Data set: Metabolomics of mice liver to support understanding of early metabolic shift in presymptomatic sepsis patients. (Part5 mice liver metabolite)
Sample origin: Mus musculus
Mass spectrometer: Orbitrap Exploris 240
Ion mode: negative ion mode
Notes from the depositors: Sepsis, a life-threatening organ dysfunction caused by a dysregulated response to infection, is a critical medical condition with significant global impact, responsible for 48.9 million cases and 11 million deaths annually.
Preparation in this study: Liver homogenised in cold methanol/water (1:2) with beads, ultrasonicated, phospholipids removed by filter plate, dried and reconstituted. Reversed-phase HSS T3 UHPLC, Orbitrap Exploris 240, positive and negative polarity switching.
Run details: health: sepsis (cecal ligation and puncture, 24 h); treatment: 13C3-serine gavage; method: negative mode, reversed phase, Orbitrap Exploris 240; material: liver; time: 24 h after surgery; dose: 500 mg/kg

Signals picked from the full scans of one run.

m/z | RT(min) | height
102.934 | 8.96 | 7.2e4
593.074 | 8.96 | 5.7e4
379.156 | 8.97 | 2.8e5
457.099 | 8.97 | 1.2e5
525.086 | 8.98 | 1.1e5
294.880 | 9.01 | 5.3e4
393.894 | 9.02 | 5.4e4
219.950 | 9.05 | 6.3e4
431.107 | 9.05 | 6.3e4
189.858 | 9.05 | 6.0e4
754.739 | 9.05 | 5.9e4
293.179 | 9.05 | 5.5e4
408.101 | 9.06 | 1.9e5
398.072 | 9.06 | 1.2e5
418.130 | 9.06 | 1.2e5
400.069 | 9.06 | 6.1e4
438.178 | 9.06 | 5.5e4
421.079 | 9.06 | 5.5e4
410.098 | 9.06 | 5.3e4
489.175 | 9.07 | 6.4e4
421.188 | 9.07 | 6.0e4
495.116 | 9.08 | 2.3e5
514.148 | 9.08 | 1.4e5
482.138 | 9.08 | 1.2e5
383.221 | 9.08 | 6.6e4
738.022 | 9.08 | 6.3e4
411.881 | 9.08 | 6.0e4
510.083 | 9.08 | 5.8e4
417.208 | 9.08 | 5.5e4
250.884 | 9.08 | 5.1e4
459.139 | 9.09 | 2.5e5
550.125 | 9.09 | 8.7e4
444.166 | 9.09 | 6.3e4
455.188 | 9.09 | 6.2e4
508.135 | 9.09 | 5.2e4
480.140 | 9.09 | 5.0e4
420.841 | 9.10 | 3.7e5
115.921 | 9.10 | 3.7e5
212.911 | 9.10 | 3.6e5
529.802 | 9.10 | 2.9e5
99.926 | 9.10 | 2.8e5
116.929 | 9.10 | 2.8e5
183.856 | 9.10 | 2.7e5
145.924 | 9.10 | 2.2e5
98.939 | 9.10 | 2.2e5
186.904 | 9.10 | 2.1e5
241.914 | 9.10 | 2.1e5
338.874 | 9.10 | 1.9e5
134.895 | 9.10 | 1.9e5
163.897 | 9.10 | 1.8e5
201.867 | 9.10 | 1.8e5
498.785 | 9.10 | 1.1e5
121.905 | 9.10 | 1.0e5
171.947 | 9.10 | 5.3e4
132.923 | 9.10 | 5.2e4
195.874 | 9.11 | 9.7e4
204.018 | 9.12 | 5.1e4
443.332 | 9.13 | 1.5e5
304.908 | 9.13 | 1.1e5
532.220 | 9.13 | 9.0e4
522.192 | 9.13 | 5.0e4
542.249 | 9.14 | 8.9e4
223.901 | 9.16 | 1.1e5
529.803 | 9.17 | 3.7e5
119.908 | 9.17 | 3.3e5
116.929 | 9.17 | 3.3e5
241.914 | 9.17 | 1.5e5
174.926 | 9.17 | 9.1e4
190.934 | 9.17 | 6.5e4
410.812 | 9.17 | 5.0e4
186.904 | 9.18 | 1.7e5
557.202 | 9.18 | 1.2e5
506.204 | 9.18 | 1.0e5
489.214 | 9.19 | 1.5e5
567.157 | 9.19 | 8.7e4
212.911 | 9.20 | 3.1e5
145.924 | 9.20 | 2.9e5
102.932 | 9.20 | 2.8e5
130.936 | 9.20 | 2.3e5
338.874 | 9.20 | 2.3e5
134.895 | 9.20 | 2.2e5
132.923 | 9.20 | 2.0e5
183.856 | 9.20 | 2.0e5
219.952 | 9.20 | 1.8e5
515.823 | 9.20 | 1.8e5
83.931 | 9.20 | 1.7e5
133.907 | 9.20 | 1.5e5
158.939 | 9.20 | 1.2e5
147.947 | 9.20 | 1.0e5
350.857 | 9.20 | 1.0e5
114.949 | 9.20 | 9.8e4
127.942 | 9.20 | 9.5e4
527.807 | 9.20 | 8.5e4
262.858 | 9.20 | 8.1e4
86.947 | 9.20 | 6.8e4
202.929 | 9.20 | 5.2e4
102.934 | 9.21 | 8.1e4
462.805 | 9.22 | 9.0e4
294.954 | 9.22 | 6.2e4
462.878 | 9.24 | 8.4e4
